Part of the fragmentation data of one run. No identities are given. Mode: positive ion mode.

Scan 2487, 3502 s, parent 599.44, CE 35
233.11 100
291.03 88
348.91 84
174.93 53
407.15 37
232.48 24
290.33 22
309.15 18
541.20 17
367.16 13
581.19 13
465.31 12
522.98 12
464.65 10
231.06 8
425.32 8
251.16 6
406.39 6
580.48 5
288.97 5
230.41 5
217.08 3

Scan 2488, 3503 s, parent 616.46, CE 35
599.23 100
348.89 9
291.08 9
233.14 7
407.06 5
465.22 2

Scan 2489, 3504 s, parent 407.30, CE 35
376.35 100
389.24 30
233.06 19
388.14 17
175.15 15
157.00 11
348.88 9
158.88 9
361.37 8
214.67 8
291.08 7
379.16 7
387.09 6
174.41 5
390.16 4
371.34 4
360.24 4
392.08 3
290.31 3
378.19 3
215.37 3
350.28 3

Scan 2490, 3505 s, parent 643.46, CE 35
599.29 100
625.41 24
600.37 13
624.67 12
623.35 7
291.13 7
349.00 6
626.39 5
233.02 5
598.27 5
406.95 4
465.01 3
219.04 3
571.39 3
616.73 3
525.65 3
581.21 2
608.88 2
590.35 2
403.29 2
607.12 2
569.67 2

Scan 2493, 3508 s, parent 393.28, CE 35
376.30 100

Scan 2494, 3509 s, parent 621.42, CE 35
563.51 100
545.43 74
487.33 61
429.28 47
331.26 29
564.53 26
546.49 23
387.25 23
371.37 23
562.86 21
445.34 21
447.47 20
603.47 20
389.42 19
503.51 16
488.33 13
505.48 13
329.37 11
273.25 11
388.63 9
602.45 9
271.22 8

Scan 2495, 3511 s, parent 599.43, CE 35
290.99 100
233.10 87
174.99 54
349.07 51
581.28 34
407.12 26
232.41 24
541.14 20
406.34 16
309.10 15
465.04 15
580.56 14
582.13 11
348.29 11
523.16 9
367.19 8
231.02 7
251.20 6
541.99 6
563.41 5
579.15 5
226.37 4

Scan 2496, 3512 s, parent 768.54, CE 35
750.30 100
751.26 80
749.59 62
733.40 30
712.45 28
732.14 26
633.72 25
707.68 24
691.64 19
692.40 19
671.35 19
722.59 19
619.08 18
740.30 18
748.16 18
701.76 18
575.81 18
710.81 17
446.10 16
721.67 15
375.85 15
709.65 13

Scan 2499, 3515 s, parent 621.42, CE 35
563.52 100
487.55 78
545.46 74
603.41 49
429.56 44
331.34 31
389.20 28
371.38 25
445.39 23
564.59 22
447.44 22
387.33 21
503.40 19
546.50 18
602.45 17
488.70 16
505.54 15
601.30 14
604.39 13
329.11 13
273.09 12
313.34 9

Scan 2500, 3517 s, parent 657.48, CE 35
233.01 100
290.94 95
348.91 78
407.15 45
465.12 29
367.15 17
523.17 12
639.22 12
599.37 11
309.04 10
232.34 10
230.97 10
406.36 9
483.25 9
581.24 8
425.10 6
289.15 5
464.28 4
522.44 4
347.58 4
271.08 3
290.04 3

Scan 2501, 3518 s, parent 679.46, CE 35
603.55 100
545.48 92
487.40 69
621.59 60
331.20 45
429.31 34
503.45 31
389.32 31
505.43 30
447.41 27
273.09 25
561.43 24
445.36 24
661.52 22
679.62 21
371.34 21
604.56 21
546.55 19
387.24 19
563.51 18
329.31 14
488.46 11

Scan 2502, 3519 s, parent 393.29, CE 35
376.30 100
375.50 19
374.41 4

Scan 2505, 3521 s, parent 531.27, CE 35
235.17 100
411.15 89
307.13 58
220.04 37
397.20 34
243.07 32
261.13 15
237.27 12
279.03 11
205.10 9
199.06 7
277.08 6
186.96 4
216.92 4
171.05 3
513.27 3
157.18 3
253.07 3
245.09 3
247.20 2

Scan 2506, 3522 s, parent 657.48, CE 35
291.10 100
233.18 99
349.05 77
407.17 50
232.55 35
465.08 31
599.41 23
639.24 22
523.30 21
406.32 20
367.17 19
348.45 17
230.75 16
309.05 15
638.50 14
581.23 12
425.32 11
483.38 9
290.27 8
598.77 7
541.15 7
640.15 6

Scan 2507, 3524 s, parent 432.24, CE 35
415.18 100
414.54 15

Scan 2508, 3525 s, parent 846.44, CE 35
827.69 100
828.58 88
582.82 22
805.53 20
717.63 20
599.24 19
367.37 18
808.25 16
782.40 14
846.48 13
826.55 12
738.67 12
783.59 12
431.35 11
437.43 10
790.88 10
652.29 10
684.09 8
829.82 8
659.17 8
579.40 7
554.44 7

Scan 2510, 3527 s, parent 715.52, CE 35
233.02 100
290.96 99
349.02 74
407.08 65
465.18 36
523.09 23
697.13 19
657.24 19
425.17 13
367.18 12
581.36 11
348.23 10
309.25 9
639.18 9
464.35 9
290.22 8
483.34 8
406.10 7
231.05 7
541.19 6
580.73 6
696.31 5

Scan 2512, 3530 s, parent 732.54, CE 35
715.31 100
348.99 13
714.64 13
407.09 10
291.18 10
233.21 7
465.14 7
290.46 3
232.54 3
522.71 3

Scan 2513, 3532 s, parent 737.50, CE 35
679.62 100
603.51 96
661.57 88
545.44 75
487.37 46
737.57 45
389.35 41
561.49 33
331.30 32
445.32 27
503.39 27
680.58 26
604.52 26
662.65 25
447.44 25
563.52 23
505.43 23
429.39 23
621.50 21
619.54 17
387.33 15
546.49 13

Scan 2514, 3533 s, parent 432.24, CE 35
415.30 100
414.53 15
413.31 5
344.26 3

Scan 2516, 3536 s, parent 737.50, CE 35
679.57 100
661.63 89
545.45 75
603.47 73
487.50 50
737.59 42
680.63 35
389.34 31
662.61 31
621.69 27
505.51 27
331.25 27
561.56 26
604.45 25
429.40 24
447.43 23
619.64 20
503.52 20
445.41 19
719.66 17
563.54 16
488.49 15

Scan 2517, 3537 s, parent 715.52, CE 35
291.05 100
232.93 70
348.97 64
523.18 50
407.02 44
542.50 32
425.33 29
697.43 29
367.30 19
528.45 18
464.67 17
529.35 16
670.47 16
471.50 14
404.99 12
230.87 12
500.67 11
405.81 11
558.36 10
531.88 10
581.45 10
325.18 9

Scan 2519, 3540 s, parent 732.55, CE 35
715.22 100
465.18 13
291.06 12
523.25 4
349.09 4
580.07 3
696.61 3
232.67 3
348.30 3
308.89 2
644.02 2
522.38 2
407.20 2
449.17 2
431.01 2
230.84 2

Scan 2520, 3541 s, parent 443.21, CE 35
425.52 100
424.70 41
351.20 25
375.23 23
423.01 22
343.18 20
305.49 18
306.97 17
354.68 16
415.18 16
166.94 15
309.11 15
426.36 14
386.25 14
168.66 11
423.88 11
142.10 11
397.30 10
399.42 9
221.19 9
443.32 9
327.31 8

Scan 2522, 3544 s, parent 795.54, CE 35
737.63 100
719.66 80
795.72 68
603.56 67
661.66 63
545.45 44
503.53 43
662.69 29
505.46 29
677.49 28
738.75 28
720.70 27
487.42 26
561.45 26
447.42 25
604.60 25
777.60 22
621.57 22
389.38 22
563.52 19
619.47 15
546.45 14

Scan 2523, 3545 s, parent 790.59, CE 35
773.43 100
772.58 19
291.03 9
465.30 8
349.05 7
406.98 5
464.63 4
522.91 4
232.66 3
348.41 3
580.56 3

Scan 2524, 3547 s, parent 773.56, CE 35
348.96 100
290.88 82
406.74 76
348.24 71
317.08 52
367.42 51
755.35 40
745.45 33
465.22 32
309.28 27
398.36 24
407.37 23
746.90 22
646.60 21
715.26 20
425.63 20

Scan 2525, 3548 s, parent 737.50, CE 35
603.58 100
545.44 68
679.69 64
661.73 62
389.39 42
561.56 37
737.50 35
331.27 32
277.32 30
487.37 30
546.56 23
680.71 23
719.35 23
447.51 22
445.36 22
622.70 16
624.33 16
648.37 16
304.29 15
344.19 14
619.38 14
720.36 13

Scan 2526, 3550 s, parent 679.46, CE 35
487.41 100
545.46 95
331.33 94
603.55 93
389.37 84
621.58 76
503.39 71
546.37 67
622.57 58
561.45 50
632.73 46
429.47 45
563.47 41
604.61 41
447.51 40
273.10 39
445.33 38
505.43 34
446.82 32
679.49 29
661.91 28
661.15 25

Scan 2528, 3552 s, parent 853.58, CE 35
853.87 100
795.74 91
719.59 83
661.60 80
603.50 64
777.72 63
796.76 40
447.44 38
505.60 36
545.55 35
778.72 32
389.45 29
487.34 28
619.50 27
621.70 27
737.84 25
604.59 25
563.46 24
445.36 23
561.42 23
331.39 20
662.65 19

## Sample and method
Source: Homo sapiens
MS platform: Thermo LTQ XL
This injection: material: sweat; fraction: gel slice G; treatment: exercise on treadmill; method: gel loaded with 2ug_Protein; chromatography: Reversed phase; Easy-Spray PepMap 50µm x 150µm, 100Å, 2µm
Project: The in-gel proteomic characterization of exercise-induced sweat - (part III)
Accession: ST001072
